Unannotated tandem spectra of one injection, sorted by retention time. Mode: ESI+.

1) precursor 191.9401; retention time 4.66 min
66.9314 65.8; 66.9627 4.8;
111.9360 90.0; 111.9853 3.4;
122.9685 12.1; 132.9048 34.0;
133.0629 75.5; 133.1276 3.0;
152.0139 100.0; 152.0864 3.2;
152.9037 17.0; 153.1745 15.8;
153.8471 17.7

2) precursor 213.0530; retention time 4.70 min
82.9606 6.4; 83.0732 29.3;
84.9589 43.1; 84.9789 6.6;
96.9612 36.7; 97.9434 33.4;
97.9649 6.6; 104.9762 100.0;
121.9892 11.2; 136.9297 48.4;
140.9137 22.2; 156.8881 32.7;
189.9782 74.5; 190.0145 8.1;
190.0319 4.3

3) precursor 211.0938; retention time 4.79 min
69.0428 7.9; 74.9300 51.4;
84.9586 75.6; 96.9614 100.0;
96.9997 9.0; 122.9684 39.6;
151.8642 18.5; 151.8919 2.9;
170.9971 6.7; 205.9088 15.4

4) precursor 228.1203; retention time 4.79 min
84.9579 91.1; 84.9858 10.8;
84.9988 6.4; 86.9523 100.0;
87.9140 17.4; 102.9905 8.5;
114.9813 32.4; 128.9162 53.6;
128.9383 5.9; 128.9664 3.4;
142.9786 52.5; 152.9005 46.5;
152.9635 3.1; 168.1550 14.1;
182.9332 73.3; 186.0868 27.0;
186.9400 34.1

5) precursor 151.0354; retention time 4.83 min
60.9587 22.0; 66.0161 7.1;
68.9816 100.0; 69.0267 9.4;
69.9825 21.5; 82.0125 33.0;
82.0389 2.7; 110.0092 36.6;
110.0503 2.4

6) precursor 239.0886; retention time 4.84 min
76.9261 63.0; 76.9646 3.0;
127.1091 61.7; 127.1431 2.5;
132.9837 26.5; 153.0215 100.0;
166.9585 54.9; 166.9937 6.8;
197.8320 28.8; 200.0008 31.8;
213.9936 8.8

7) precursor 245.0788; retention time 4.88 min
65.0374 71.9; 73.0279 95.2;
73.0732 5.9; 84.9583 100.0;
84.9986 7.0; 127.0920 3.9;
144.9145 17.3; 197.0861 9.3;
208.9285 89.7; 208.9937 4.6;
211.8672 31.1

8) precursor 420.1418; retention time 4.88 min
76.0216 100.0; 76.0607 6.0;
93.9066 7.9; 118.9268 33.4;
189.0217 8.2; 299.7502 49.0;
333.8020 76.9; 333.8984 2.8;
360.8202 5.6; 360.8467 2.2

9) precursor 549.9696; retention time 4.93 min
97.0256 11.4; 136.0612 100.0;
136.1268 3.3; 178.1760 11.7;
305.8194 3.7; 389.9759 7.8;
411.6620 2.5; 414.8609 4.1;
448.1490 3.2; 461.4494 28.9;
461.5247 2.1; 467.7196 9.3;
469.3218 8.8; 472.7553 2.3;
477.7359 6.4; 506.8190 15.8;
514.2612 2.6; 531.9583 49.9;
532.9643 17.1; 533.5580 5.6

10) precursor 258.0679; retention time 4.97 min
74.9301 4.1; 74.9785 15.8;
109.9906 43.6; 128.0023 40.5;
132.1120 7.1; 148.0827 5.5;
158.0117 71.4; 166.9768 57.1;
178.9156 18.2; 180.9217 25.4;
194.9066 34.8; 198.9305 74.2;
198.9689 4.9; 200.0557 100.0;
200.1057 4.7; 200.2424 5.4;
213.1050 26.4; 224.8737 44.9;
233.2174 4.9

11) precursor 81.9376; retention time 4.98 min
63.0447 3.1; 72.9372 69.7;
81.9372 100.0

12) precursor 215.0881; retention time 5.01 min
83.0474 56.3; 84.0527 100.0;
84.0888 6.4; 87.0422 50.0;
96.9609 28.9; 118.0839 45.5;
118.1105 3.5; 126.9482 46.8;
131.9726 70.0; 134.9276 14.6;
134.9562 4.4; 135.9025 55.5;
135.9523 2.9; 137.1698 5.9;
142.1222 60.2; 142.1723 2.5;
155.0678 51.6; 155.1226 3.4;
194.9090 31.3; 199.9301 67.4;
199.9584 12.0

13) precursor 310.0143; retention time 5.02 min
72.9356 25.3; 97.9660 30.1;
99.9859 87.5; 110.0348 95.9;
113.0839 76.9; 115.9823 15.3;
121.9137 45.6; 136.0620 100.0;
137.0624 33.6; 145.1693 15.4;
145.9869 53.8; 161.9817 31.1;
162.9546 61.0; 201.1015 63.7;
212.9986 57.6; 226.0151 67.2;
235.8342 20.3; 252.9067 32.8;
254.0030 13.6; 256.0253 30.2;
274.0330 31.7; 290.1454 50.1

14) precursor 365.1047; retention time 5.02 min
85.0618 34.2; 90.9753 25.9;
110.9238 3.5; 136.0599 46.6;
147.0758 100.0; 147.1091 13.4;
147.1286 7.5; 152.8995 20.2;
174.8586 16.8; 177.0635 51.3;
185.0153 6.4; 203.0499 76.3;
225.8624 37.9; 231.2824 5.8;
309.0744 3.2; 310.1641 14.7;
328.0265 71.8; 328.0738 9.7;
328.1210 2.9

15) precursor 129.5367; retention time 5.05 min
60.9854 27.6; 61.0007 4.2;
67.0532 34.6; 71.9276 42.3;
71.9522 3.6; 72.9363 53.9;
78.9957 16.2; 83.9724 9.1;
89.9056 15.1; 89.9382 27.4;
89.9771 2.2; 90.9028 100.0;
90.9467 5.3; 90.9769 4.4;
120.0655 2.6

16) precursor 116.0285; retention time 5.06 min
60.9846 51.8; 61.0115 3.6;
72.9847 85.4; 73.9382 60.1;
75.0032 53.7; 75.0237 29.0;
76.9267 72.6; 86.0200 67.6;
90.9004 66.2; 90.9208 4.3;
98.9840 100.0

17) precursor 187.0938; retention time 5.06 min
60.9372 64.4; 68.9800 100.0;
69.0241 4.8; 90.9019 62.9;
100.9548 48.0; 100.9918 4.1;
101.0640 6.1; 101.9614 6.6;
103.9528 51.8; 104.8481 6.2;
115.1201 21.9; 115.9596 65.0;
116.0106 3.5; 116.0365 16.1;
116.0623 2.6; 123.1188 15.9;
172.0003 11.3; 175.8824 7.3

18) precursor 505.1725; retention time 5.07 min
60.0833 10.2; 136.0609 100.0;
192.0469 4.0; 205.0311 2.4;
226.0416 2.4; 246.0712 4.7;
310.7545 2.9; 315.1473 7.4;
342.8106 15.2; 358.0715 3.6;
389.7914 10.1; 409.9560 6.7;
410.0193 2.7; 418.1044 4.0;
422.4908 2.9; 431.6625 13.0;
458.4268 12.0; 467.0652 2.7;
467.2809 2.6; 471.2957 7.0;
485.8903 5.9; 505.1685 7.3

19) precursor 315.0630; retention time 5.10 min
90.9007 24.1; 117.0457 2.3;
122.0574 59.4; 122.0987 3.0;
135.9307 6.5; 144.0097 49.5;
174.8756 17.3; 197.0801 17.8;
226.0154 100.0; 226.0792 2.9;
238.0101 16.5; 238.8836 31.0;
250.0352 16.9; 250.0526 5.8;
258.8348 7.3; 276.0383 37.0;
276.0780 6.1; 297.0965 11.6;
297.8282 50.0

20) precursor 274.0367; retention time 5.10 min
66.0186 68.1; 84.9586 79.3;
99.9848 60.0; 100.0245 4.6;
127.9991 100.0; 129.0980 95.6;
129.1430 5.6; 136.9307 95.8;
136.9805 5.5; 141.0500 9.5;
152.1816 9.6; 162.9349 92.8;
162.9936 3.8; 172.0029 32.8;
200.0581 27.4; 216.0310 86.6;
231.0580 13.0; 259.0713 19.4;
259.1288 15.8; 259.7879 17.6

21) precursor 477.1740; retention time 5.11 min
136.0619 16.3; 235.0214 100.0;
235.1075 4.3; 253.9883 5.9;
256.1534 4.5; 315.7339 5.7;
316.1173 3.4; 323.3177 6.2;
347.0994 5.6; 367.0016 73.5;
367.0590 8.6; 367.0919 3.4;
387.7735 12.9; 388.3138 87.6;
400.7872 2.9; 402.7365 78.6;
402.7910 6.2; 407.6914 55.7;
407.7751 3.4; 432.1271 29.5

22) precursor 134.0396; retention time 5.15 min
63.0034 60.4; 63.0364 7.7;
75.0011 30.8; 75.0326 2.8;
86.0170 100.0; 86.0497 5.1;
91.0546 25.5; 92.8996 91.9;
92.9248 7.7; 94.8972 8.7;
100.9287 12.2; 118.9192 36.0;
118.9511 3.5; 119.0311 2.7

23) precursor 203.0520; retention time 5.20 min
69.0699 61.3; 69.0918 5.5;
72.9367 39.3; 76.0766 49.6;
92.8982 38.6; 92.9415 2.8;
112.1109 41.1; 112.1323 5.8;
112.9876 34.5; 122.8760 13.2;
123.8737 42.4; 128.0680 100.0;
130.8894 41.8; 130.9130 6.8;
136.0589 32.0; 138.8969 8.2;
153.9763 93.4; 154.0454 2.7

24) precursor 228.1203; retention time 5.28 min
84.9584 100.0; 85.0075 10.9;
85.0271 52.5; 85.0468 9.1;
85.0726 4.3; 100.9306 27.3;
101.9743 83.0; 102.0207 4.9;
112.8951 55.0; 120.0451 67.2;
125.0587 73.5; 139.0037 32.3;
139.0280 5.8; 145.9099 38.0;
146.0564 41.4; 147.9019 25.5;
166.8650 7.5; 182.9350 82.8;
182.9909 4.3; 209.9569 13.8;
223.2841 15.2; 228.1218 84.2

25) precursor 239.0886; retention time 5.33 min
72.9365 70.7; 72.9675 3.9;
72.9827 2.4; 75.0447 3.0;
82.0810 21.0; 100.9301 54.0;
103.0402 47.8; 132.0882 80.4;
156.8649 30.2; 239.0899 100.0

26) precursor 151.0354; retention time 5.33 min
66.0198 53.8; 66.0565 2.4;
67.9348 28.2; 67.9726 2.2;
68.0162 32.5; 68.9336 25.5;
68.9821 100.0; 69.0779 5.5;
70.9842 48.7; 71.0029 6.6;
71.0282 2.4; 92.8983 48.2;
93.0692 18.5; 105.9552 30.6;
138.9496 21.5

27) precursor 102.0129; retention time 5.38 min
60.9863 100.0; 61.0194 3.6;
62.9908 19.0; 78.9951 7.7

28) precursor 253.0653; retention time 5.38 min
80.9484 68.0; 80.9673 15.5;
136.9283 62.5; 146.9994 47.6;
170.9243 100.0; 170.9637 12.2;
173.1150 30.9; 183.0427 12.9;
183.0538 7.3; 196.9763 6.3;
198.9149 10.5; 211.0181 45.4;
224.9771 32.4; 225.0238 4.3

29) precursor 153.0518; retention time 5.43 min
68.0163 100.0; 70.9793 66.0;
71.0165 2.8; 106.0353 11.6;
106.8916 19.7; 108.9594 52.0;
112.0083 44.9; 112.0333 3.7;
128.9579 3.2; 135.0771 71.4;
135.1341 4.8

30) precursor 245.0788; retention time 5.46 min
69.9487 100.0; 69.9795 6.5;
69.9922 5.2; 72.9353 18.4;
74.0294 13.4; 100.9249 30.2;
112.1113 50.9; 129.1225 18.0;
129.1358 6.1; 132.8802 60.4;
157.8664 5.3; 162.0729 38.7;
163.9422 9.3; 164.8296 24.5;
164.9045 20.0; 188.9091 18.3;
189.0443 21.7; 189.9912 56.1;
199.0327 13.0; 202.1175 30.4;
206.9188 60.4; 206.9499 10.7

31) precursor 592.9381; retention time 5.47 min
84.9603 18.2; 136.0580 67.4;
152.0552 95.9; 201.2080 19.7;
311.1152 10.5; 369.1616 12.9;
447.1586 9.2; 447.8607 15.8;
455.0181 26.0; 462.8707 100.0;
463.4941 20.4; 476.2833 11.5;
478.9702 11.3; 485.5249 14.7;
511.7294 11.2; 525.8922 21.6;
537.7949 45.6; 558.1432 18.1;
559.9186 18.7; 560.9081 39.3;
561.5659 12.3; 562.9158 46.6

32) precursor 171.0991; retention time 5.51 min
62.9536 33.3; 67.9345 26.8;
71.9288 10.3; 84.9587 17.0;
89.9026 15.1; 90.9031 100.0;
90.9433 3.7; 90.9583 3.5;
91.0628 4.9; 96.9224 14.3;
96.9600 29.6; 97.9697 10.0;
100.9318 49.5; 101.9403 14.8;
103.9095 11.2; 104.9587 28.2;
108.9594 11.8; 112.9560 14.4;
119.0460 5.8; 131.9294 24.1;
131.9490 13.8; 138.9652 25.1

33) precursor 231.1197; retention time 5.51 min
60.0021 17.2; 84.9612 39.3;
85.0289 68.0; 85.0548 5.2;
85.0662 4.2; 96.9939 57.9;
97.0355 2.9; 126.0214 71.6;
126.0560 4.5; 181.1554 24.7;
182.9318 8.8; 183.9356 42.3;
185.0439 12.5; 231.1210 100.0

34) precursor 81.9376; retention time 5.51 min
65.9646 17.2; 67.4247 1.3;
81.9366 100.0

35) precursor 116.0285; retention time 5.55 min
63.0718 6.5; 65.0379 21.7;
65.0502 3.6; 72.9373 48.0;
72.9593 5.1; 74.9306 100.0;
91.9781 7.9

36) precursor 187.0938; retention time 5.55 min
61.9258 40.6; 100.9566 100.0;
101.0012 2.3; 101.9578 21.5;
117.0703 15.2; 130.9063 61.3;
130.9610 36.5; 131.0086 2.2;
141.9856 20.2; 152.8432 6.6

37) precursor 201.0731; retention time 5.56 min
62.0582 100.0; 62.0915 3.2;
83.0839 22.8; 84.9586 22.0;
85.0661 2.4; 97.9655 31.2;
102.0115 5.8; 102.0915 13.3;
114.0904 29.1; 114.1177 4.4;
115.9787 13.6; 118.0066 15.5;
156.0787 24.5

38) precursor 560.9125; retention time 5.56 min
78.9019 8.4; 128.1335 13.2;
136.0597 66.4; 381.8432 35.5;
386.2808 5.1; 388.8028 13.0;
436.1436 4.4; 446.4140 19.8;
448.2178 4.7; 459.6606 100.0;
459.7839 3.8; 465.0001 6.3;
466.8055 68.2; 468.1410 8.0;
481.2774 11.6; 488.6738 86.4;
504.6936 54.7; 514.9167 29.6;
517.2791 20.6; 518.0308 17.9;
526.9398 4.0; 545.7750 19.5

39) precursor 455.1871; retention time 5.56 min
92.0717 7.3; 190.8242 1.3;
284.9586 10.4; 291.8353 54.0;
291.8885 3.7; 291.9361 1.8;
305.8676 51.9; 305.9447 2.9;
307.9946 36.9; 308.0513 3.4;
323.1363 4.4; 336.9547 20.1;
337.0126 2.9; 341.8205 31.2;
355.7921 28.1; 355.8611 2.1;
360.8216 9.0; 396.1907 2.7;
420.6764 10.2; 436.7589 26.7;
455.1843 100.0

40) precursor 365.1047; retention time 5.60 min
97.0283 37.3; 169.0984 37.7;
200.8005 66.6; 215.0282 7.3;
253.1073 5.9; 259.1260 4.8;
282.7735 22.8; 301.8080 43.6;
303.9531 71.8; 304.0065 8.3;
307.9014 7.2; 308.8489 67.1;
308.9215 7.7; 331.3297 100.0;
331.3735 12.1; 347.9317 22.6;
351.8007 32.3; 351.8341 8.4;
365.1056 7.6

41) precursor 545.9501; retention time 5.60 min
178.0723 18.1; 216.9883 93.2;
217.0329 7.9; 232.0790 100.0;
257.3144 60.4; 284.0842 11.0;
323.9770 28.5; 384.7507 18.4;
415.0238 13.6; 431.8970 95.0;
431.9395 8.1; 444.0504 14.4;
445.3979 14.4; 464.8575 13.2;
467.8996 47.2; 493.0566 17.5;
510.7794 30.6

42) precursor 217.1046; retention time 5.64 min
70.0654 47.4; 70.0881 5.0;
70.0997 2.4; 84.9577 68.4;
84.9882 5.3; 90.9775 29.0;
93.9730 43.5; 102.0905 59.6;
102.1369 3.3; 108.9884 19.3;
114.0211 13.0; 115.0041 12.3;
115.0139 7.3; 136.9220 46.2;
136.9340 47.3; 155.0717 6.2;
180.9132 19.1; 199.9038 45.8;
199.9516 2.1; 201.2129 8.5;
217.1065 100.0

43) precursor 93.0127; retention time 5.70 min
60.9857 100.0; 61.0085 10.4;
61.0305 4.2

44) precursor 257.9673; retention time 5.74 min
102.0534 60.5; 102.0942 6.0;
117.1031 65.1; 129.0982 63.9;
129.1469 6.1; 136.9298 53.6;
136.9657 5.3; 137.8307 12.9;
138.9659 16.9; 155.0547 62.4;
155.0879 9.7; 194.9082 44.0;
194.9438 6.1; 198.9267 31.9;
199.0229 13.5; 200.9179 30.3;
213.1907 11.9; 216.9393 100.0;
217.0226 3.4; 217.9409 11.7;
227.2525 9.4; 229.0946 17.0

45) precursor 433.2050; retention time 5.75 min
111.0427 100.0; 111.0869 7.8;
127.0740 44.8; 136.0601 60.0;
136.0825 12.4; 136.1106 4.4;
136.1272 4.1; 155.0699 42.7;
155.1009 3.4; 156.0705 75.3;
183.1792 8.0; 232.0605 19.5;
336.2420 50.2; 347.4091 11.9;
358.8123 44.9; 358.8588 6.2;
359.7628 10.9; 360.1531 8.8;
377.0907 35.4; 433.2021 39.9

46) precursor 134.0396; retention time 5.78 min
60.9868 81.5; 61.0077 5.2;
61.0742 8.1; 75.0038 100.0;
75.0304 7.2; 92.9050 35.4;
92.9246 8.2; 93.1127 7.1;
112.9686 9.6; 130.9078 18.7

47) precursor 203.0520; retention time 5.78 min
85.9611 24.9; 96.9369 100.0;
101.9553 74.1; 101.9795 11.7;
121.8757 89.4; 123.8756 87.4;
144.0655 35.4; 162.9669 30.8;
173.8439 26.0

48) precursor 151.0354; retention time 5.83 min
66.0193 33.6; 66.0407 3.0;
66.9370 12.1; 68.9819 100.0;
70.9562 19.9; 79.0529 12.2;
99.0907 3.2; 104.9577 10.1;
105.1407 4.5; 106.9656 11.2;
128.9066 2.6; 134.0914 18.3

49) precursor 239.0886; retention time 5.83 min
82.0630 25.4; 84.9590 100.0;
113.9636 81.5; 113.9933 6.2;
114.9831 48.2; 128.9780 37.8;
135.9671 82.2; 136.0603 59.7;
137.1632 32.0; 157.0468 44.9;
183.2067 5.2; 186.1707 35.2

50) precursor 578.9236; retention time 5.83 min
136.0592 100.0; 137.0661 22.9;
177.0641 65.9; 177.1005 4.1;
192.0041 9.7; 403.1311 11.3;
403.8325 41.0; 403.8764 5.5;
425.8652 24.8; 426.4905 4.2;
428.3050 10.2; 466.8688 40.1;
483.0239 42.1; 483.0802 9.7;
542.8968 58.1; 560.9233 5.3;
561.4010 7.6; 562.6341 63.3;
562.6884 7.6

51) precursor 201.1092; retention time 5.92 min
70.0638 26.1; 84.0821 18.2;
84.9583 12.4; 85.0704 44.9;
95.0859 24.7; 95.1107 2.8;
102.0897 100.0; 102.1313 2.3;
106.9930 36.3; 107.0396 3.2;
115.9788 12.2; 127.9341 20.6;
136.9859 21.4; 137.8867 14.7;
138.1286 23.9; 138.1516 5.8

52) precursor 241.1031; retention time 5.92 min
113.9624 100.0; 114.0120 5.9;
122.0906 12.8; 123.1117 50.6;
135.9038 88.0; 135.9533 3.2;
137.9921 4.6; 160.9131 45.5;
177.0635 17.9; 183.8253 26.6;
200.9613 7.6; 202.8497 82.7;
230.7430 5.0; 233.8332 28.8;
241.1011 54.3

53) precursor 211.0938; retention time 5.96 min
60.9858 49.7; 77.0364 52.3;
84.9611 100.0; 90.9731 33.3;
92.9635 26.3; 96.9232 19.8;
105.0343 71.9; 127.0727 30.6;
127.1083 2.9; 139.0699 49.0;
139.1011 3.3; 169.9024 18.2;
169.9191 4.3; 187.1987 9.6;
191.8241 23.7; 204.1947 4.4;
206.0423 35.8

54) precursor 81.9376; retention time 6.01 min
60.5305 17.1; 65.9653 56.6;
81.9387 100.0

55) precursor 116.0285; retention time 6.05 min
70.0639 100.0; 70.0989 6.1;
71.9308 2.9; 72.9854 59.6;
75.0501 5.3; 90.9001 22.1;
90.9168 4.1; 91.0526 50.0;
96.9941 27.6; 97.0125 4.3

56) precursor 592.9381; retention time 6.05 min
97.0271 35.3; 136.0618 100.0;
136.1140 6.0; 137.0632 54.2;
194.7999 4.0; 214.9173 53.8;
371.7679 6.4; 376.0788 7.5;
380.9726 5.6; 425.3422 5.7;
425.8513 9.4; 447.8916 13.6;
449.3132 6.8; 463.8724 62.5;
530.7300 14.9; 547.9496 45.4;
548.0938 12.4; 556.6629 19.0;
560.9102 49.8; 560.9745 3.7;
575.3019 19.8; 576.5206 11.4

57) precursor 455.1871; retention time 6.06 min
81.0340 47.9; 81.0710 4.2;
96.0500 39.4; 96.0904 3.3;
276.8840 23.3; 295.8023 19.3;
295.9805 4.3; 326.8877 21.4;
326.9325 3.6; 369.2131 72.9;
369.3018 3.0; 374.9949 5.8;
377.8350 6.9; 379.2632 3.9;
391.7065 15.3; 398.7309 51.0;
398.7957 4.1; 398.8188 5.1;
408.7896 31.6; 418.7932 38.8;
437.8030 37.6; 455.1894 100.0

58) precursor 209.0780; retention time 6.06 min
81.9580 60.4; 84.9589 22.2;
102.0129 30.8; 122.8908 78.7;
145.9109 100.0; 145.9351 16.6;
148.9047 68.7; 150.0906 21.0;
153.1487 21.0; 190.9324 35.5

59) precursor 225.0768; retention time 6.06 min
84.9590 85.3; 84.9965 5.2;
102.0302 100.0; 102.0773 4.0;
112.9650 36.8; 128.9637 39.1;
136.0611 38.1; 138.9623 30.2;
140.9185 54.8; 141.0403 36.7;
142.1839 5.2; 152.0702 13.8;
180.0804 46.5; 185.0101 43.9

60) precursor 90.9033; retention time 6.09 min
60.0102 3.7; 60.9863 100.0;
61.0170 5.1; 77.0365 36.7

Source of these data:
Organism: Homo sapiens
MS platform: 6540 Q-TOF LC/MS
Preparation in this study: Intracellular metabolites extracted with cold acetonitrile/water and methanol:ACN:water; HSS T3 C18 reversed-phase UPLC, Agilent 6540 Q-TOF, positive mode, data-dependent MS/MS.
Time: 16 h
Treatment: IL-12/IL-18 plus anti-CD3/CD28
Material: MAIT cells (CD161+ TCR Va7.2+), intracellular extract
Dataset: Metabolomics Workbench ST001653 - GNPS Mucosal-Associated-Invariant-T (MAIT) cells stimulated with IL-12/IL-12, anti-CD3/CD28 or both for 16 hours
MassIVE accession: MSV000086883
